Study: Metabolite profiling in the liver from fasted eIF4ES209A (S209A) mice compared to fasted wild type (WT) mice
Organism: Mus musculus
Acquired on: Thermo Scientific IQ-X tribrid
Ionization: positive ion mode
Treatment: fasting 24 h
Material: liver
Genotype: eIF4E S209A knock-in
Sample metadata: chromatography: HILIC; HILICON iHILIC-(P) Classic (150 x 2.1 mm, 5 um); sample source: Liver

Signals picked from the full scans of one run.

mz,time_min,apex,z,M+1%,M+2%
212.080,8.64,3.1e4,-,-,-
993.224,8.67,1.3e5,1,37,-
374.130,8.67,1.1e5,-,-,-
367.136,8.67,7.3e4,-,-,-
497.116,8.67,7.2e4,2,39,-
371.037,8.67,5.9e4,-,-,-
262.151,8.67,4.9e4,-,-,-
697.102,8.67,4.6e4,-,-,-
221.077,8.67,4.2e4,-,-,-
275.172,8.67,3.9e4,-,-,-
748.298,8.67,3.6e4,-,-,-
379.086,8.67,2.4e4,-,-,-
236.077,8.70,3.7e5,1,9,-
490.074,8.70,1.8e5,-,-,-
283.046,8.70,1.7e5,-,-,-
182.045,8.70,1.6e5,-,-,-
776.084,8.70,9.0e4,-,-,-
164.008,8.70,8.8e4,-,-,-
154.050,8.70,5.8e4,-,-,-
233.067,8.70,4.3e4,-,-,-
123.057,8.70,3.1e4,-,-,-
569.056,8.72,2.8e5,1,14,-
98.984,8.72,1.0e5,-,-,-
203.007,8.72,4.6e4,-,-,-
645.960,8.72,3.4e4,-,-,-
710.075,8.72,3.0e4,-,-,-
107.008,8.72,2.9e4,-,-,-
414.885,8.72,2.6e4,-,-,-
259.957,8.72,2.5e4,-,-,-
414.161,8.72,2.5e4,-,-,-
247.094,8.75,1.6e5,1,10,-
855.066,8.75,1.4e5,1,27,-
639.125,8.75,1.3e5,-,-,-
234.145,8.75,9.2e4,-,-,-
283.601,8.75,6.9e4,-,-,-
359.104,8.75,5.2e4,-,-,-
428.071,8.75,4.6e4,-,-,-
360.111,8.75,4.4e4,-,-,-
428.065,8.75,3.8e4,-,-,-
566.195,8.75,3.8e4,-,-,-
266.089,8.75,3.2e4,-,-,-
465.993,8.75,2.7e4,-,-,-
408.210,8.75,2.5e4,-,-,-
450.019,8.77,1.0e5,-,-,-
159.076,8.77,8.2e4,-,-,-
351.123,8.77,5.4e4,-,-,-
142.050,8.77,3.2e4,-,-,-
613.159,8.77,3.0e4,-,-,-
137.059,8.77,2.5e4,-,-,-
123.964,8.80,4.8e4,-,-,-
561.197,8.80,4.5e4,-,-,-
273.120,8.80,2.8e4,-,-,-
380.204,8.80,2.8e4,-,-,-
263.124,8.83,1.4e5,-,-,-
720.577,8.83,7.3e4,-,-,-
720.476,8.83,4.6e4,-,-,-
126.103,8.85,2.3e5,1,6,-
176.165,8.85,2.3e5,1,9,-
304.080,8.85,4.9e4,-,-,-
376.107,8.85,2.7e4,-,-,-
232.141,8.88,1.2e5,-,-,-
720.677,8.88,4.1e4,-,-,-
204.134,8.88,3.9e4,-,-,-
800.306,8.88,3.6e4,-,-,-
720.276,8.88,2.9e4,2,137,-
305.146,8.91,3.5e5,1,12,-
357.123,8.91,4.7e4,-,-,-
293.114,8.91,3.7e4,-,-,-
424.133,8.91,3.6e4,-,-,-
142.948,8.91,2.8e4,-,-,-
290.135,8.93,5.9e4,-,-,-
223.075,8.96,1.1e5,-,-,-
330.073,8.96,7.0e4,-,-,-
283.019,8.96,5.8e4,-,-,-
800.418,8.96,5.3e4,3,79,-
324.129,8.96,5.1e4,-,-,-
800.640,8.96,5.0e4,-,-,-
109.028,8.98,1.2e5,-,-,-
338.077,8.98,5.4e4,-,-,-
367.135,8.98,4.3e4,-,-,-
562.155,8.98,3.6e4,-,-,-
302.124,8.98,3.6e4,-,-,-
285.121,9.01,5.4e4,-,-,-
191.066,9.04,9.2e4,-,-,-
219.134,9.06,1.0e5,-,-,-
144.102,9.06,5.8e4,-,-,-
353.135,9.06,5.1e4,-,-,-
338.145,9.09,3.9e5,-,-,-
112.051,9.09,3.7e5,-,-,-
895.360,9.09,3.2e5,-,-,-
234.077,9.09,3.2e5,-,-,-
559.158,9.09,3.2e5,1,20,-
814.056,9.09,3.0e5,-,-,-
389.133,9.09,2.8e5,-,-,-
112.087,9.09,2.6e5,-,-,-
814.239,9.09,2.4e5,-,-,-
814.329,9.09,2.3e5,-,-,-
813.965,9.09,2.3e5,-,-,-
310.096,9.09,2.2e5,-,-,-
814.421,9.09,2.0e5,-,-,-
